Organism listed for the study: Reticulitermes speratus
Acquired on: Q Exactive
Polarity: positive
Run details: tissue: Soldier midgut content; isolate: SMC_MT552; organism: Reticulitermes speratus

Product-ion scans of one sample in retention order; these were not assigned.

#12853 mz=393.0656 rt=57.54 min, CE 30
BEGIN PEAKS
    308.9709, 8
    266.9254, 25
    250.8943, 7
    248.9145, 23
    226.8941, 10
    225.8869, 6
    210.0845, 4
    209.0808, 8
    208.8833, 8
    191.0712, 5
    168.0378, 5
    167.0341, 8
    151.0291, 6
    150.0270, 54
    149.0236, 100
    72.0895, 5
    71.0864, 17
    57.0708, 13
END PEAKS

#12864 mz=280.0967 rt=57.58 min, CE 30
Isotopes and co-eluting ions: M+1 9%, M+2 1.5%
BEGIN PEAKS
    221.0470, 15
    209.0810, 5
    205.0159, 10
    196.0031, 11
    191.0706, 5
    179.0004, 33
    177.9924, 15
    162.9692, 8
    160.9899, 24
    153.9563, 43
    150.0269, 18
    149.0237, 100
    148.9910, 4
    144.9581, 5
    136.9538, 15
    135.9456, 64
    130.9795, 5
    125.9617, 4
    118.9430, 19
    90.9483, 6
    57.0708, 8
END PEAKS

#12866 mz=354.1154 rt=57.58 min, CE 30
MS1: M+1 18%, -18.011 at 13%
BEGIN PEAKS
    343.8539, 36
    270.8408, 54
    269.0142, 78
    266.8455, 49
    251.0035, 44
    226.9675, 100
END PEAKS

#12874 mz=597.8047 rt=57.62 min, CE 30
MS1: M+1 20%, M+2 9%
BEGIN PEAKS
    504.1651, 100
    494.1139, 80
    352.0276, 92
    282.2373, 81
    271.7467, 82
    85.1219, 75
    55.9970, 60
END PEAKS

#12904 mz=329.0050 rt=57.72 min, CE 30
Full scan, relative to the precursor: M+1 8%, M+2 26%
BEGIN PEAKS
    184.9695, 10
    174.9928, 8
    160.9176, 4
    159.0423, 7
    98.9847, 100
END PEAKS

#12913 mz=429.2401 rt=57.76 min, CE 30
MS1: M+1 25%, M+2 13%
BEGIN PEAKS
    327.0784, 100
    238.4375, 48
    91.5945, 64
    72.5077, 35
    65.2935, 32
    65.1742, 29
    63.6761, 32
    61.7204, 28
    58.3943, 34
    57.7993, 31
    56.5260, 28
    54.8985, 27
END PEAKS

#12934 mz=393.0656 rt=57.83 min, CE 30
BEGIN PEAKS
    308.9713, 10
    266.9248, 22
    250.8937, 7
    248.9148, 19
    226.8932, 10
    225.8861, 5
    210.0837, 5
    209.0812, 6
    208.8838, 8
    180.8889, 4
    168.0376, 5
    167.0341, 8
    151.0288, 6
    150.0269, 60
    149.0236, 100
    72.0896, 6
    71.0864, 17
    57.0708, 15
END PEAKS

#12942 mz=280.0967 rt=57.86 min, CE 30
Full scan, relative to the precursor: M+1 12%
BEGIN PEAKS
    221.0473, 15
    209.0816, 6
    205.0161, 10
    196.0036, 10
    191.0712, 5
    179.0005, 38
    177.9926, 18
    163.9768, 4
    162.9692, 8
    160.9901, 23
    153.9563, 49
    150.0269, 18
    149.0237, 100
    144.9587, 5
    136.9539, 19
    135.9457, 64
    130.9800, 6
    118.9430, 21
    90.9486, 6
    57.0709, 8
END PEAKS

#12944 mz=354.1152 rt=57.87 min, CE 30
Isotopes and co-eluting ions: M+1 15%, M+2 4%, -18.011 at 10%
BEGIN PEAKS
    325.1026, 31
    269.0152, 100
    251.0055, 53
    226.9669, 95
END PEAKS

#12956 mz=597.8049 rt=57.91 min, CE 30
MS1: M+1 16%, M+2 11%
BEGIN PEAKS
    535.0572, 100
    362.0045, 92
    73.0425, 85
    69.0566, 72
    66.8899, 82
    54.0125, 67
    51.0098, 73
END PEAKS

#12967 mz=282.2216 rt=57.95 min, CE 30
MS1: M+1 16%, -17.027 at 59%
BEGIN PEAKS
    282.2218, 100
    225.0427, 8
    212.2526, 5
    184.1376, 4
    178.9998, 7
    153.9559, 6
    112.9953, 4
    95.0864, 6
    60.0762, 4
END PEAKS

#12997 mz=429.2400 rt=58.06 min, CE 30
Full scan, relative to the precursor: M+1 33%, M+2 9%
BEGIN PEAKS
    327.0784, 100
    312.0624, 40
    243.4876, 42
    234.2806, 44
    138.3784, 33
    91.5951, 61
    88.2062, 36
    84.5399, 40
    65.3366, 34
    64.6676, 33
    59.2447, 29
    58.2579, 29
    52.1314, 29
END PEAKS

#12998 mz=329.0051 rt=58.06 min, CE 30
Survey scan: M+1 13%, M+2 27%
BEGIN PEAKS
    184.9700, 10
    176.9894, 5
    174.9925, 6
    160.9172, 5
    159.0419, 7
    98.9848, 100
END PEAKS

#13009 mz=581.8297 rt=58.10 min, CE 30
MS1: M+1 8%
BEGIN PEAKS
    330.8461, 31
    247.9907, 19
    218.5262, 17
    164.2075, 22
    160.3295, 19
    116.2130, 16
    112.2470, 15
    108.6571, 17
    91.5935, 100
    50.4276, 16
END PEAKS

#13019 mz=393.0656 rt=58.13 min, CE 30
BEGIN PEAKS
    308.9724, 12
    290.9259, 4
    266.9250, 28
    265.9175, 5
    264.9097, 4
    250.8947, 6
    248.9151, 22
    226.8937, 10
    225.8862, 7
    209.0813, 7
    208.8832, 9
    180.8882, 4
    168.0380, 6
    167.0343, 10
    151.0285, 10
    150.0271, 64
    149.0237, 100
    72.0895, 6
    71.0864, 18
    58.0742, 4
    57.0707, 13
END PEAKS

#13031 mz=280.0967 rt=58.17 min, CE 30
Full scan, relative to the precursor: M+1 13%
BEGIN PEAKS
    221.0473, 16
    209.0813, 4
    205.0162, 13
    196.0031, 12
    191.0707, 4
    179.0005, 41
    177.9925, 17
    162.9695, 7
    160.9899, 25
    153.9563, 49
    150.0270, 19
    149.0237, 100
    148.9912, 5
    144.9581, 5
    136.9538, 18
    135.9457, 72
    130.9795, 6
    125.9614, 5
    118.9431, 21
    107.9514, 6
    90.9484, 7
    57.0709, 7
END PEAKS

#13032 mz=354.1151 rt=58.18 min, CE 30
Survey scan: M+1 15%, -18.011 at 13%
BEGIN PEAKS
    269.0135, 85
    251.0048, 100
    226.9669, 63
    192.9612, 53
    117.9539, 43
    70.9226, 39
END PEAKS

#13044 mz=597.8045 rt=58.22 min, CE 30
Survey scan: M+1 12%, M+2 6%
BEGIN PEAKS
    382.6992, 96
    124.1299, 100
    108.0403, 86
    81.9226, 92
    65.0459, 83
END PEAKS

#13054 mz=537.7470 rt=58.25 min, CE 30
BEGIN PEAKS
    443.9397, 26
    369.7496, 23
    301.0589, 45
    300.0627, 89
    299.0614, 100
    298.1109, 27
    282.2788, 39
    223.0652, 27
    200.8996, 25
    186.7780, 26
    167.0559, 58
    149.0453, 32
    107.1311, 20
    91.0577, 38
    79.8821, 20
    74.0200, 17
    73.0477, 22
END PEAKS

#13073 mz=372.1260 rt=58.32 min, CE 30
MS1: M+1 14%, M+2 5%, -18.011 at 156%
BEGIN PEAKS
    269.0141, 31
    244.9782, 18
    243.9700, 10
    227.9676, 10
    227.0171, 13
    226.9673, 100
    208.9567, 19
    202.9804, 7
    186.9352, 7
    184.9698, 26
    171.9059, 6
    168.9248, 7
    150.9160, 6
    129.0551, 7
    110.8696, 5
    91.0580, 13
END PEAKS

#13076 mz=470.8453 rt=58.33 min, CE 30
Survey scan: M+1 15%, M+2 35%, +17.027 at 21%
BEGIN PEAKS
    386.4044, 34
    338.8034, 100
    275.1412, 37
    190.9364, 36
    187.1580, 35
    114.0131, 38
    69.8818, 28
    57.0842, 29
END PEAKS

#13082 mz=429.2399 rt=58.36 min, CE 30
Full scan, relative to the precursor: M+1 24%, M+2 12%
BEGIN PEAKS
    327.0779, 100
    271.2184, 47
    218.8397, 52
    69.9350, 39
END PEAKS

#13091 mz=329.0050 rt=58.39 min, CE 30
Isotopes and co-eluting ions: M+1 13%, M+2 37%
BEGIN PEAKS
    184.9694, 12
    176.9899, 5
    174.9923, 9
    159.0421, 7
    98.9847, 100
END PEAKS

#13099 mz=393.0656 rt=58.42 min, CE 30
BEGIN PEAKS
    308.9722, 12
    266.9249, 25
    250.8940, 5
    248.9142, 19
    226.8937, 9
    225.8865, 6
    224.8786, 4
    210.0842, 5
    209.0814, 9
    208.8833, 10
    168.0377, 4
    167.0343, 10
    151.0286, 9
    150.0270, 61
    149.0237, 100
    72.0895, 5
    71.0864, 19
    57.0707, 11
END PEAKS

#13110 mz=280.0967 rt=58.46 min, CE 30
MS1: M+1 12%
BEGIN PEAKS
    221.0474, 17
    209.0811, 8
    205.0163, 10
    196.0032, 13
    191.0706, 4
    179.0006, 39
    177.9926, 15
    165.9924, 4
    162.9695, 7
    160.9899, 25
    153.9563, 50
    150.0270, 17
    149.0237, 100
    148.9906, 5
    144.9583, 6
    136.9539, 17
    135.9457, 68
    130.9796, 7
    118.9432, 20
    107.9510, 4
    90.9485, 6
    57.0708, 8
END PEAKS

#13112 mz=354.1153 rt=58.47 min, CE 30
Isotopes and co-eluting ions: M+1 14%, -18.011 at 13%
BEGIN PEAKS
    270.8693, 49
    270.8397, 83
    269.0142, 87
    266.8458, 48
    251.0035, 53
    226.9671, 100
END PEAKS

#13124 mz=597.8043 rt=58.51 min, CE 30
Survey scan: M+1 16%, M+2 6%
BEGIN PEAKS
    192.2498, 22
    192.2322, 22
    184.1460, 23
    172.3665, 23
    165.4671, 21
    91.5943, 100
    87.9953, 23
    82.6080, 22
END PEAKS

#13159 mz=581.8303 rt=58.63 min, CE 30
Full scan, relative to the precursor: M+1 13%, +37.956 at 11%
BEGIN PEAKS
    330.8442, 100
    152.8079, 56
    115.2633, 56
    91.5945, 99
    62.2951, 46
    61.0352, 52
    53.5551, 39
    52.5811, 42
END PEAKS

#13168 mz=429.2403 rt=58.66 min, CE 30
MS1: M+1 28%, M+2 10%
BEGIN PEAKS
    327.0787, 100
    309.1867, 25
    250.9024, 27
    211.9252, 29
END PEAKS

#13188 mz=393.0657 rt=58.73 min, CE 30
BEGIN PEAKS
    308.9736, 10
    266.9254, 23
    264.9088, 5
    250.8938, 7
    248.9148, 24
    226.8944, 8
    225.8864, 7
    224.8781, 5
    209.0817, 5
    208.8833, 8
    191.0701, 6
    168.0377, 5
    167.0339, 8
    151.0290, 8
    150.0271, 57
    149.0237, 100
    72.0895, 5
    71.0864, 19
    57.0708, 12
END PEAKS

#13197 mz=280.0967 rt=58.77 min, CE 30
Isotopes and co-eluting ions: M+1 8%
BEGIN PEAKS
    221.0471, 17
    220.0387, 5
    209.0811, 8
    205.0163, 15
    196.0031, 13
    191.0699, 5
    179.0005, 42
    177.9924, 19
    165.9927, 4
    163.9767, 6
    162.9692, 7
    160.9899, 29
    153.9563, 55
    150.0270, 18
    149.0237, 100
    148.9902, 4
    144.9585, 6
    136.9539, 17
    135.9456, 82
    130.9793, 8
    125.9615, 5
    118.9431, 23
    107.9511, 5
    90.9483, 7
    57.0708, 10
END PEAKS

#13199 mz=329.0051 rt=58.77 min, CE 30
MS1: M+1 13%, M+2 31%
BEGIN PEAKS
    184.9696, 11
    176.9898, 4
    174.9924, 7
    159.0422, 10
    98.9848, 100
END PEAKS

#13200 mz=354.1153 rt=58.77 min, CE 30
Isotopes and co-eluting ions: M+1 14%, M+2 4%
BEGIN PEAKS
    307.1547, 25
    270.8677, 31
    270.8398, 38
    269.0150, 100
    266.8450, 25
    251.0057, 37
    235.1476, 30
    233.7932, 24
    226.9675, 67
    210.9712, 36
    172.0025, 24
    96.9111, 23
END PEAKS

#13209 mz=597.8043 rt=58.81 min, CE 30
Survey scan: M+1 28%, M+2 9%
BEGIN PEAKS
    504.2768, 98
    386.7010, 98
    219.1651, 100
    115.9558, 90
    55.9358, 90
END PEAKS

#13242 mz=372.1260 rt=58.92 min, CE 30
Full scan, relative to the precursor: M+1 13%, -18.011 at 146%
BEGIN PEAKS
    356.0825, 6
    269.0148, 28
    244.9771, 13
    243.9698, 11
    227.9698, 18
    227.0171, 10
    226.9673, 100
    208.9569, 28
    184.9706, 31
    129.0550, 10
    118.0632, 6
    91.0580, 11
    76.1010, 5
END PEAKS

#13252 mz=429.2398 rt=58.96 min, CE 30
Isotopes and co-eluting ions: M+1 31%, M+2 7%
BEGIN PEAKS
    327.0780, 100
    108.8175, 24
    100.2485, 21
    94.8014, 24
    93.4271, 26
    91.5944, 50
    89.4976, 22
    61.5669, 22
    59.3468, 20
    56.6846, 27
END PEAKS

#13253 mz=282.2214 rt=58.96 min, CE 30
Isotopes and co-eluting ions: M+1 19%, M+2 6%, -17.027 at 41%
BEGIN PEAKS
    282.2217, 100
    261.7901, 4
    239.0953, 10
    223.0650, 5
    155.1695, 4
    149.1330, 4
    149.0243, 9
    135.9456, 5
    126.1032, 4
    118.9429, 6
    109.1015, 5
END PEAKS

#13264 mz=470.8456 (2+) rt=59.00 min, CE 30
BEGIN PEAKS
    753.1717, 29
    567.6614, 35
    426.8008, 31
    338.8025, 100
    320.7921, 39
    262.9607, 29
    235.8405, 30
    199.5355, 26
    173.2257, 24
    133.0866, 27
    105.3702, 27
    94.9838, 25
    91.5904, 53
    79.2321, 26
END PEAKS

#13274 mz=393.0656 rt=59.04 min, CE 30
BEGIN PEAKS
    308.9716, 10
    266.9252, 19
    264.9099, 5
    250.8940, 7
    248.9147, 22
    226.8945, 8
    225.8863, 6
    209.0805, 9
    208.8832, 7
    191.0709, 5
    168.0376, 8
    167.0343, 8
    151.0287, 8
    150.0270, 57
    149.0237, 100
    72.0894, 5
    71.0863, 20
    57.0709, 15
END PEAKS

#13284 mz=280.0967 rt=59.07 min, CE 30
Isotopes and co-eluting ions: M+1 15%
BEGIN PEAKS
    221.0473, 17
    220.0394, 4
    209.0812, 5
    205.0161, 13
    196.0031, 13
    191.0700, 4
    179.0005, 38
    177.9926, 17
    165.9932, 5
    162.9694, 7
    160.9898, 27
    153.9562, 52
    150.0270, 18
    149.0237, 100
    148.9912, 5
    144.9585, 6
    136.9538, 16
    135.9457, 69
    130.9794, 7
    118.9431, 21
    107.9509, 5
    90.9485, 6
    57.0707, 8
END PEAKS
